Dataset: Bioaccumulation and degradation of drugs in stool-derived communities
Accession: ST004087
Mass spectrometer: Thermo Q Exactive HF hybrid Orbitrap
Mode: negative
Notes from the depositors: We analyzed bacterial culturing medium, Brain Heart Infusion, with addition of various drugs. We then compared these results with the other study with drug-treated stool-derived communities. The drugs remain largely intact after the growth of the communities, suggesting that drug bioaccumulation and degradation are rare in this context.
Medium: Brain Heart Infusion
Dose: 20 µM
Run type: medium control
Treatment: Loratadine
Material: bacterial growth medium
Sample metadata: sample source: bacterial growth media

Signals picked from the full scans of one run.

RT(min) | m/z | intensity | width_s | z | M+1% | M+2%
2.20 | 180.066 | 1.2e6 | 2 | - | - | -
2.20 | 259.049 | 9.7e5 | 2 | - | - | -
2.20 | 545.283 | 8.1e5 | 3 | 1 | 23 | -
2.20 | 227.049 | 7.2e5 | 3 | - | - | -
2.20 | 92.927 | 7.0e5 | 5 | - | - | -
2.20 | 324.156 | 6.3e5 | 4 | - | - | -
2.20 | 360.133 | 5.7e5 | 2 | - | - | -
2.20 | 98.798 | 5.1e5 | 2 | - | - | -
2.20 | 302.162 | 4.7e5 | 2 | - | - | -
2.20 | 230.067 | 4.5e5 | 2 | - | - | -
2.20 | 98.800 | 4.3e5 | 2 | - | - | -
2.20 | 201.088 | 4.2e5 | 2 | - | - | -
2.20 | 426.236 | 4.1e5 | 2 | - | - | -
2.20 | 205.073 | 4.0e5 | 2 | - | - | -
2.20 | 221.903 | 3.6e5 | 3 | - | - | -
2.20 | 473.254 | 3.6e5 | 3 | - | - | -
2.20 | 254.016 | 3.5e5 | 2 | - | - | -
2.20 | 239.044 | 3.4e5 | 3 | - | - | -
2.20 | 192.033 | 3.2e5 | 2 | - | - | -
2.20 | 413.205 | 3.2e5 | 2 | - | - | -
2.20 | 261.046 | 3.1e5 | 3 | - | - | -
2.20 | 505.194 | 3.0e5 | 5 | - | - | -
2.20 | 214.072 | 3.0e5 | 7 | - | - | -
2.20 | 293.091 | 2.9e5 | 3 | - | - | -
2.20 | 435.238 | 2.8e5 | 2 | - | - | -
2.20 | 333.131 | 2.4e5 | 3 | - | - | -
2.20 | 268.088 | 2.3e5 | 3 | - | - | -
2.20 | 394.158 | 2.1e5 | 2 | - | - | -
2.20 | 462.212 | 2.0e5 | 2 | - | - | -
2.20 | 451.140 | 2.0e5 | 2 | - | - | -
2.20 | 295.052 | 2.0e5 | 2 | - | - | -
2.20 | 197.056 | 1.8e5 | 4 | - | - | -
2.20 | 353.112 | 1.7e5 | 3 | - | - | -
2.20 | 233.060 | 1.4e5 | 5 | - | - | -
2.20 | 411.262 | 1.4e5 | 2 | - | - | -
2.20 | 718.368 | 1.3e5 | 2 | - | - | -
2.20 | 396.156 | 1.3e5 | 2 | - | - | -
2.20 | 302.151 | 1.4e6 | 2 | 1 | 21 | -
2.20 | 402.118 | 1.3e6 | 2 | - | - | -
2.20 | 256.119 | 1.3e6 | 3 | 1 | 14 | -
2.20 | 392.106 | 1.2e6 | 3 | 1 | 21 | 32
2.20 | 155.865 | 1.0e6 | 5 | - | - | -
2.20 | 463.197 | 1.0e6 | 2 | - | - | -
2.20 | 177.040 | 1.0e6 | 4 | - | - | -
2.20 | 230.114 | 8.6e5 | 3 | - | - | -
2.20 | 266.091 | 8.5e5 | 3 | - | - | -
2.20 | 592.292 | 8.4e5 | 3 | 1 | 41 | 35
2.20 | 380.196 | 8.0e5 | 2 | - | - | -
2.20 | 197.012 | 6.9e5 | 5 | - | - | -
2.20 | 338.139 | 6.1e5 | 2 | - | - | -
2.20 | 338.128 | 5.6e5 | 2 | 1 | 23 | -
2.20 | 234.044 | 5.6e5 | 2 | - | - | -
2.20 | 166.017 | 5.5e5 | 3 | - | - | -
2.20 | 183.015 | 5.5e5 | 3 | - | - | -
2.20 | 344.219 | 5.4e5 | 3 | - | - | -
2.20 | 374.115 | 5.0e5 | 2 | - | - | -
2.20 | 116.017 | 4.5e5 | 2 | - | - | -
2.20 | 230.153 | 4.3e5 | 3 | - | - | -
2.20 | 172.842 | 3.9e5 | 3 | - | - | -
2.20 | 174.839 | 3.8e5 | 3 | - | - | -
2.20 | 164.796 | 3.4e5 | 5 | - | - | -
2.20 | 132.867 | 3.1e5 | 6 | - | - | -
2.20 | 289.141 | 3.0e5 | 2 | - | - | -
2.20 | 301.070 | 3.0e5 | 2 | - | - | -
2.20 | 348.193 | 3.0e5 | 2 | - | - | -
2.20 | 285.146 | 2.9e5 | 3 | - | - | -
2.20 | 292.096 | 2.8e5 | 3 | - | - | -
2.20 | 382.193 | 2.7e5 | 1 | - | - | -
2.20 | 359.146 | 2.7e5 | 3 | - | - | -
2.20 | 226.108 | 2.6e5 | 2 | - | - | -
2.20 | 308.102 | 2.5e5 | 3 | - | - | -
2.20 | 164.876 | 2.3e5 | 3 | - | - | -
2.20 | 374.141 | 2.2e5 | 3 | - | - | -
2.20 | 256.059 | 2.2e5 | 3 | - | - | -
2.20 | 491.214 | 2.2e5 | 2 | - | - | -
2.20 | 175.024 | 2.2e5 | 3 | - | - | -
2.20 | 498.258 | 2.2e5 | 3 | - | - | -
2.20 | 302.066 | 2.1e5 | 2 | - | - | -
2.20 | 320.125 | 2.0e5 | 3 | - | - | -
2.20 | 209.934 | 1.9e5 | 3 | - | - | -
2.20 | 386.157 | 1.8e5 | 3 | - | - | -
2.20 | 66.284 | 1.7e5 | 3 | - | - | -
2.20 | 250.039 | 1.7e5 | 2 | - | - | -
2.20 | 232.119 | 1.7e5 | 4 | - | - | -
2.20 | 83.529 | 1.7e5 | 3 | - | - | -
2.20 | 146.045 | 1.7e5 | 7 | - | - | -
2.20 | 551.285 | 1.6e5 | 4 | - | - | -
2.20 | 74.536 | 1.6e5 | 3 | - | - | -
2.20 | 83.530 | 1.6e5 | 3 | - | - | -
2.20 | 172.061 | 1.5e5 | 3 | - | - | -
2.20 | 246.044 | 1.5e5 | 5 | - | - | -
2.20 | 136.862 | 1.3e5 | 6 | - | - | -
2.20 | 172.097 | 1.3e5 | 10 | - | - | -
2.21 | 153.868 | 1.5e6 | 5 | - | - | -
2.21 | 127.025 | 8.8e5 | 2 | - | - | -
2.21 | 427.220 | 8.5e5 | 3 | - | - | -
2.21 | 210.931 | 7.6e5 | 2 | - | - | -
2.21 | 132.946 | 5.3e5 | 4 | - | - | -
2.21 | 602.331 | 4.5e5 | 2 | - | - | -
2.21 | 94.924 | 4.2e5 | 5 | - | - | -
2.21 | 407.113 | 4.1e5 | 2 | - | - | -
2.21 | 227.033 | 3.8e5 | 2 | - | - | -
2.21 | 272.125 | 3.5e5 | 3 | - | - | -
2.21 | 269.037 | 3.1e5 | 2 | - | - | -
2.21 | 157.862 | 2.7e5 | 5 | - | - | -
2.21 | 469.231 | 2.2e5 | 5 | - | - | -
2.21 | 407.206 | 1.7e5 | 5 | - | - | -
2.21 | 372.156 | 1.7e5 | 2 | - | - | -
2.21 | 185.031 | 1.6e5 | 5 | - | - | -
2.21 | 266.129 | 1.6e5 | 4 | - | - | -
2.21 | 137.071 | 1.5e5 | 3 | - | - | -
2.21 | 176.836 | 1.3e5 | 2 | - | - | -
2.22 | 564.260 | 1.3e6 | 3 | 1 | 33 | 32
2.22 | 687.421 | 8.2e5 | 3 | 1 | 32 | -
2.22 | 159.845 | 5.3e5 | 4 | - | - | -
2.22 | 482.298 | 4.1e5 | 2 | - | - | -
2.22 | 651.326 | 2.4e5 | 3 | - | - | -
2.22 | 154.868 | 2.2e5 | 5 | - | - | -
2.22 | 320.135 | 1.8e5 | 2 | - | - | -
2.22 | 66.283 | 1.5e5 | 3 | - | - | -
2.23 | 417.218 | 8.4e5 | 2 | - | - | -
2.23 | 453.195 | 6.3e5 | 3 | 1 | 28 | 38
2.23 | 372.144 | 4.5e5 | 2 | - | - | -
2.23 | 185.165 | 3.8e5 | 4 | - | - | -
2.23 | 174.946 | 3.6e5 | 3 | - | - | -
2.23 | 236.929 | 2.8e5 | 3 | - | - | -
2.23 | 270.146 | 2.8e5 | 2 | - | - | -
2.23 | 292.136 | 2.3e5 | 2 | - | - | -
2.23 | 217.083 | 1.8e5 | 3 | - | - | -
2.23 | 139.998 | 1.4e5 | 3 | - | - | -
2.23 | 82.971 | 1.1e6 | 3 | - | - | -
2.23 | 136.891 | 8.6e5 | 4 | - | - | -
2.23 | 368.102 | 7.6e5 | 3 | 1 | 24 | 33
2.23 | 332.126 | 7.4e5 | 3 | - | - | -
2.23 | 70.945 | 7.1e5 | 3 | - | - | -
2.23 | 290.139 | 7.0e5 | 2 | - | - | -
2.23 | 72.942 | 6.7e5 | 3 | - | - | -
2.23 | 327.135 | 6.3e5 | 2 | - | - | -
2.23 | 140.975 | 5.0e5 | 3 | - | - | -
2.23 | 195.976 | 4.4e5 | 3 | - | - | -
2.23 | 142.972 | 4.2e5 | 3 | - | - | -
2.23 | 87.972 | 3.4e5 | 3 | - | - | -
2.23 | 135.894 | 3.2e5 | 4 | - | - | -
2.23 | 89.969 | 2.6e5 | 2 | - | - | -
2.23 | 115.920 | 2.6e5 | 4 | - | - | -
2.23 | 274.141 | 2.6e5 | 3 | - | - | -
2.23 | 264.099 | 2.6e5 | 3 | - | - | -
2.23 | 328.113 | 2.5e5 | 2 | - | - | -
2.23 | 193.979 | 2.0e5 | 2 | - | - | -
2.23 | 123.948 | 1.9e5 | 2 | - | - | -
2.23 | 100.933 | 1.9e5 | 22 | - | - | -
2.23 | 132.899 | 1.7e5 | 5 | - | - | -
2.23 | 144.969 | 1.5e5 | 2 | - | - | -
2.24 | 329.127 | 1.2e6 | 3 | 1 | 20 | 30
2.24 | 158.045 | 5.0e5 | 3 | - | - | -
2.24 | 279.099 | 4.5e5 | 3 | - | - | -
2.24 | 315.075 | 1.5e5 | 2 | - | - | -
2.24 | 472.220 | 1.3e5 | 2 | - | - | -
2.25 | 200.067 | 9.2e5 | 2 | - | - | -
2.25 | 227.069 | 7.5e5 | 2 | - | - | -
2.25 | 221.024 | 7.3e5 | 2 | - | - | -
2.25 | 238.041 | 6.3e5 | 2 | - | - | -
2.25 | 251.059 | 6.1e5 | 2 | - | - | -
2.25 | 170.056 | 5.3e5 | 2 | - | - | -
2.25 | 159.029 | 2.5e5 | 4 | - | - | -
2.25 | 265.083 | 2.3e5 | 2 | - | - | -
2.25 | 202.072 | 1.8e5 | 2 | - | - | -
2.25 | 231.044 | 1.8e5 | 3 | - | - | -
2.25 | 468.247 | 1.5e5 | 5 | - | - | -
2.25 | 427.185 | 1.5e6 | 4 | 1 | 19 | 38
2.25 | 328.094 | 6.7e5 | 2 | - | - | -
2.25 | 488.262 | 6.0e5 | 2 | - | - | -
2.25 | 362.185 | 5.6e5 | 2 | - | - | -
2.25 | 370.154 | 5.3e5 | 2 | 1 | 27 | -
2.25 | 330.167 | 4.9e5 | 2 | - | - | -
2.25 | 334.178 | 4.9e5 | 3 | - | - | -
2.25 | 152.002 | 4.6e5 | 2 | - | - | -
2.25 | 165.836 | 4.6e5 | 5 | - | - | -
2.25 | 373.177 | 4.6e5 | 2 | - | - | -
2.25 | 231.098 | 4.4e5 | 5 | - | - | -
2.25 | 215.082 | 4.1e5 | 2 | - | - | -
2.25 | 160.834 | 4.0e5 | 5 | - | - | -
2.25 | 221.033 | 3.9e5 | 2 | - | - | -
2.25 | 257.114 | 3.9e5 | 2 | - | - | -
2.25 | 290.104 | 3.8e5 | 2 | - | - | -
2.25 | 423.181 | 3.4e5 | 2 | - | - | -
2.25 | 228.037 | 3.4e5 | 5 | - | - | -
2.25 | 160.850 | 3.3e5 | 2 | - | - | -
2.25 | 483.246 | 3.0e5 | 5 | - | - | -
2.25 | 212.056 | 2.9e5 | 2 | - | - | -
2.25 | 425.193 | 2.9e5 | 2 | - | - | -
2.25 | 319.094 | 2.7e5 | 4 | - | - | -
2.25 | 154.849 | 2.0e5 | 2 | - | - | -
2.25 | 237.018 | 1.9e5 | 2 | - | - | -
2.25 | 443.288 | 1.8e5 | 2 | - | - | -
2.25 | 479.264 | 1.6e5 | 2 | - | - | -
2.25 | 247.039 | 1.6e5 | 3 | - | - | -
2.25 | 225.088 | 1.5e5 | 3 | - | - | -
2.25 | 170.833 | 1.5e5 | 3 | - | - | -
2.25 | 162.827 | 1.4e5 | 5 | - | - | -
2.25 | 285.157 | 1.4e5 | 2 | - | - | -
2.25 | 102.019 | 1.3e5 | 3 | - | - | -
2.25 | 223.030 | 1.3e5 | 4 | - | - | -
2.26 | 369.178 | 1.2e6 | 2 | - | - | -
2.26 | 182.031 | 1.1e6 | 5 | - | - | -
2.26 | 245.114 | 1.1e6 | 2 | - | - | -
2.26 | 252.057 | 9.6e5 | 2 | - | - | -
2.26 | 366.180 | 9.5e5 | 2 | - | - | -
2.26 | 160.878 | 9.3e5 | 3 | - | - | -
2.26 | 162.875 | 8.8e5 | 3 | - | - | -
2.26 | 300.157 | 7.0e5 | 2 | - | - | -
2.26 | 247.049 | 6.7e5 | 1 | - | - | -
2.26 | 527.192 | 6.3e5 | 1 | - | - | -
2.26 | 215.067 | 5.9e5 | 2 | - | - | -
2.26 | 316.151 | 4.7e5 | 5 | - | - | -
2.26 | 167.001 | 3.8e5 | 2 | - | - | -
2.26 | 462.246 | 3.6e5 | 2 | - | - | -
2.26 | 164.002 | 3.6e5 | 2 | - | - | -
2.26 | 320.102 | 3.3e5 | 2 | - | - | -
2.26 | 247.076 | 3.1e5 | 2 | - | - | -
2.26 | 352.128 | 3.0e5 | 5 | - | - | -
2.26 | 449.181 | 2.9e5 | 3 | - | - | -
2.26 | 451.179 | 2.9e5 | 2 | - | - | -
2.26 | 112.040 | 2.8e5 | 2 | - | - | -
2.26 | 164.873 | 2.4e5 | 5 | - | - | -
2.26 | 245.078 | 2.3e5 | 2 | - | - | -
2.26 | 495.206 | 2.3e5 | 2 | - | - | -
2.26 | 322.118 | 2.2e5 | 2 | - | - | -
2.26 | 368.142 | 2.2e5 | 2 | - | - | -
2.26 | 368.177 | 2.1e5 | 2 | - | - | -
2.26 | 328.151 | 2.0e5 | 2 | - | - | -
2.26 | 249.046 | 1.9e5 | 2 | - | - | -
2.26 | 333.167 | 1.7e5 | 3 | - | - | -
2.26 | 105.018 | 1.7e5 | 2 | - | - | -
2.26 | 139.025 | 1.6e5 | 3 | - | - | -
2.26 | 284.126 | 1.6e5 | 2 | - | - | -
2.26 | 414.181 | 1.5e5 | 3 | - | - | -
2.26 | 267.075 | 1.3e5 | 2 | - | - | -
2.26 | 285.000 | 1.2e5 | 2 | - | - | -
2.27 | 419.207 | 1.4e6 | 2 | 1 | 18 | 28
2.27 | 183.082 | 3.4e5 | 5 | - | - | -
2.27 | 442.231 | 3.1e5 | 2 | - | - | -
2.27 | 466.231 | 3.1e5 | 2 | - | - | -
2.27 | 415.202 | 2.5e5 | 4 | - | - | -
2.27 | 314.209 | 1.2e6 | 2 | - | - | -
2.27 | 68.995 | 7.3e5 | 2 | - | - | -
2.27 | 457.163 | 2.9e5 | 2 | - | - | -
2.27 | 331.207 | 2.4e5 | 3 | - | - | -
2.27 | 95.809 | 2.3e5 | 2 | - | - | -
2.27 | 144.991 | 1.4e5 | 2 | - | - | -
2.28 | 238.004 | 9.4e5 | 1 | - | - | -
2.28 | 316.140 | 7.5e5 | 2 | - | - | -
2.28 | 279.012 | 7.5e5 | 2 | - | - | -
2.28 | 184.072 | 7.1e5 | 4 | - | - | -
2.28 | 360.977 | 5.3e5 | 1 | - | - | -
2.28 | 379.163 | 5.2e5 | 1 | - | - | -
2.28 | 120.927 | 4.9e5 | 3 | - | - | -
2.28 | 303.167 | 4.0e5 | 2 | - | - | -
2.28 | 216.135 | 3.7e5 | 2 | - | - | -
2.28 | 257.162 | 3.6e5 | 2 | - | - | -
2.28 | 316.020 | 3.6e5 | 2 | - | - | -
2.28 | 249.088 | 3.6e5 | 2 | - | - | -
2.28 | 196.072 | 3.2e5 | 4 | - | - | -
2.28 | 240.001 | 3.0e5 | 2 | - | - | -
2.28 | 95.807 | 2.9e5 | 2 | - | - | -
2.28 | 362.974 | 2.5e5 | 1 | - | - | -
2.28 | 253.094 | 2.2e5 | 2 | - | - | -
2.28 | 204.079 | 1.9e5 | 1 | - | - | -
2.28 | 364.188 | 1.6e5 | 2 | - | - | -
2.29 | 118.930 | 1.5e6 | 3 | - | - | -
2.29 | 445.129 | 1.1e6 | 2 | - | - | -
2.29 | 406.118 | 1.1e6 | 2 | - | - | -
2.29 | 490.079 | 5.6e5 | 2 | - | - | -
2.29 | 241.038 | 5.5e5 | 2 | - | - | -
2.29 | 551.321 | 5.3e5 | 5 | 1 | 36 | -
2.29 | 165.068 | 4.2e5 | 2 | - | - | -
2.29 | 208.114 | 4.0e5 | 2 | - | - | -
2.29 | 210.077 | 3.8e5 | 3 | - | - | -
2.29 | 236.104 | 3.0e5 | 2 | - | - | -
2.29 | 292.076 | 2.8e5 | 2 | - | - | -
2.29 | 325.000 | 2.6e5 | 2 | - | - | -
2.29 | 551.153 | 2.3e5 | 2 | - | - | -
2.29 | 310.002 | 2.0e5 | 2 | - | - | -
2.29 | 62.008 | 1.9e5 | 2 | - | - | -
2.29 | 405.927 | 1.9e5 | 2 | - | - | -
2.29 | 164.663 | 1.9e5 | 2 | - | - | -
2.29 | 62.009 | 1.9e5 | 2 | - | - | -
2.29 | 321.966 | 1.8e5 | 2 | - | - | -
2.29 | 444.938 | 1.7e5 | 2 | - | - | -
2.29 | 163.482 | 1.7e5 | 2 | - | - | -
2.29 | 407.925 | 1.4e5 | 2 | - | - | -
2.29 | 71.761 | 1.4e5 | 2 | - | - | -
2.30 | 291.146 | 1.3e6 | 3 | 1 | 19 | -
2.30 | 417.226 | 7.8e5 | 2 | 1 | 22 | -
2.30 | 454.967 | 4.6e5 | 2 | - | - | -
2.30 | 451.068 | 3.3e5 | 2 | - | - | -
2.30 | 288.084 | 2.9e5 | 3 | - | - | -
2.30 | 312.193 | 1.6e5 | 1 | - | - | -
2.30 | 538.929 | 1.6e5 | 2 | - | - | -
2.30 | 384.155 | 1.5e5 | 4 | - | - | -
2.30 | 144.045 | 1.4e5 | 5 | - | - | -
2.30 | 397.246 | 6.7e5 | 4 | 1 | 21 | -
2.30 | 499.917 | 5.5e5 | 2 | - | - | -
2.30 | 242.078 | 4.6e5 | 3 | - | - | -
2.30 | 583.879 | 3.8e5 | 2 | - | - | -
2.30 | 238.131 | 3.1e5 | 2 | - | - | -
2.30 | 342.178 | 2.7e5 | 2 | - | - | -
2.30 | 501.916 | 2.3e5 | 2 | - | - | -
2.30 | 375.108 | 2.0e5 | 2 | - | - | -
2.30 | 667.841 | 2.0e5 | 2 | - | - | -
2.30 | 543.190 | 1.8e5 | 2 | - | - | -
2.30 | 392.194 | 1.5e5 | 1 | - | - | -
2.31 | 431.230 | 4.5e5 | 3 | 1 | 29 | -
2.31 | 337.152 | 3.2e5 | 2 | - | - | -
2.31 | 333.122 | 2.9e5 | 2 | - | - | -
2.31 | 214.919 | 2.6e5 | 3 | - | - | -
2.31 | 410.170 | 2.6e5 | 4 | - | - | -
2.31 | 211.062 | 1.9e5 | 2 | - | - | -
2.31 | 718.689 | 1.9e5 | 2 | - | - | -
2.31 | 288.851 | 1.6e5 | 5 | - | - | -
2.31 | 372.813 | 1.6e5 | 3 | - | - | -
2.31 | 300.135 | 1.4e5 | 4 | - | - | -
2.32 | 151.061 | 1.4e6 | 5 | 1 | 8 | -
2.32 | 464.805 | 1.2e6 | 3 | 1 | 8 | 37
2.32 | 363.179 | 1.1e6 | 2 | - | - | -
2.32 | 548.767 | 8.9e5 | 3 | 1 | 9 | 38
2.32 | 291.099 | 8.5e5 | 2 | 1 | 21 | -
2.32 | 247.112 | 6.6e5 | 2 | - | - | -
2.32 | 381.972 | 6.1e5 | 2 | - | - | -
2.32 | 197.066 | 6.0e5 | 5 | 1 | 8 | -
2.32 | 409.184 | 5.5e5 | 3 | 1 | 17 | -
2.32 | 632.728 | 4.4e5 | 3 | - | - | -
2.32 | 465.933 | 3.2e5 | 2 | - | - | -
2.32 | 549.895 | 2.6e5 | 2 | - | - | -
2.32 | 634.727 | 2.5e5 | 2 | - | - | -
2.32 | 716.690 | 2.4e5 | 2 | - | - | -
2.32 | 153.032 | 2.1e5 | 2 | - | - | -
2.32 | 345.086 | 1.4e5 | 6 | - | - | -
2.32 | 375.060 | 1.4e5 | 2 | - | - | -
2.32 | 282.156 | 1.3e5 | 2 | - | - | -
2.32 | 383.970 | 1.3e5 | 2 | - | - | -
2.32 | 261.124 | 1.3e6 | 3 | - | - | -
2.32 | 299.138 | 1.1e6 | 2 | - | - | -
2.32 | 89.024 | 1.1e6 | 3 | - | - | -
2.32 | 425.204 | 4.7e5 | 3 | 1 | 22 | -
2.32 | 370.815 | 2.6e5 | 4 | - | - | -
2.32 | 633.856 | 2.3e5 | 2 | - | - | -
2.32 | 131.084 | 1.9e5 | 3 | - | - | -
2.32 | 439.220 | 1.8e5 | 3 | - | - | -
2.32 | 717.819 | 1.5e5 | 2 | - | - | -
2.32 | 279.084 | 1.3e5 | 2 | - | - | -
2.33 | 243.062 | 6.5e5 | 3 | 1 | 10 | -
2.33 | 200.067 | 5.1e5 | 2 | - | - | -
2.33 | 224.115 | 3.4e5 | 2 | - | - | -
2.33 | 170.057 | 3.2e5 | 2 | - | - | -
2.33 | 176.092 | 2.3e5 | 3 | - | - | -
2.33 | 454.777 | 1.8e5 | 3 | - | - | -
2.33 | 456.775 | 1.3e5 | 3 | - | - | -
2.34 | 429.218 | 4.6e5 | 3 | 1 | 26 | -
2.34 | 196.947 | 3.0e5 | 3 | - | - | -
2.34 | 468.148 | 2.8e5 | 3 | - | - | -
2.34 | 141.066 | 1.6e5 | 2 | - | - | -
2.34 | 318.157 | 1.0e6 | 2 | - | - | -
2.34 | 311.102 | 9.3e5 | 3 | 1 | 15 | 10
2.34 | 310.151 | 9.1e5 | 2 | 1 | 15 | -
2.34 | 332.165 | 5.5e5 | 3 | 1 | 13 | -
2.34 | 333.178 | 4.4e5 | 2 | - | - | -
2.34 | 364.163 | 4.0e5 | 2 | - | - | -
2.35 | 293.151 | 6.9e5 | 4 | 1 | 17 | -
2.35 | 287.173 | 4.8e5 | 2 | - | - | -
2.35 | 237.099 | 3.0e5 | 2 | - | - | -
2.35 | 389.194 | 2.5e5 | 3 | - | - | -
2.35 | 395.063 | 2.2e5 | 2 | - | - | -
2.35 | 301.073 | 1.3e5 | 2 | - | - | -
2.36 | 344.219 | 1.5e6 | 5 | 1 | 19 | -
2.36 | 185.045 | 4.9e5 | 2 | - | - | -
2.36 | 228.137 | 1.9e5 | 3 | - | - | -
2.36 | 428.251 | 1.5e5 | 2 | - | - | -
2.36 | 183.150 | 1.4e5 | 2 | - | - | -
2.36 | 260.071 | 1.3e5 | 3 | - | - | -
2.37 | 210.088 | 6.5e5 | 2 | - | - | -
2.37 | 357.215 | 6.1e5 | 3 | 1 | 19 | -
2.37 | 229.083 | 6.0e5 | 3 | - | - | -
2.37 | 360.131 | 5.6e5 | 2 | - | - | -
2.37 | 362.176 | 4.3e5 | 2 | - | - | -
2.37 | 210.125 | 3.4e5 | 2 | - | - | -
2.37 | 194.012 | 2.8e5 | 2 | - | - | -
2.37 | 279.099 | 2.3e5 | 2 | - | - | -
2.37 | 136.076 | 2.2e5 | 2 | - | - | -
2.37 | 263.117 | 2.1e5 | 3 | - | - | -
2.37 | 338.167 | 2.1e5 | 2 | - | - | -
2.37 | 231.992 | 2.0e5 | 2 | - | - | -
2.37 | 385.246 | 2.0e5 | 3 | - | - | -
2.37 | 366.180 | 1.7e5 | 2 | - | - | -
2.37 | 415.257 | 1.6e5 | 2 | - | - | -
2.37 | 123.056 | 1.6e5 | 1 | - | - | -
2.37 | 218.103 | 1.6e5 | 2 | - | - | -
2.37 | 346.162 | 1.4e5 | 3 | - | - | -
2.37 | 421.222 | 1.4e5 | 2 | - | - | -
2.37 | 134.865 | 1.4e5 | 3 | - | - | -
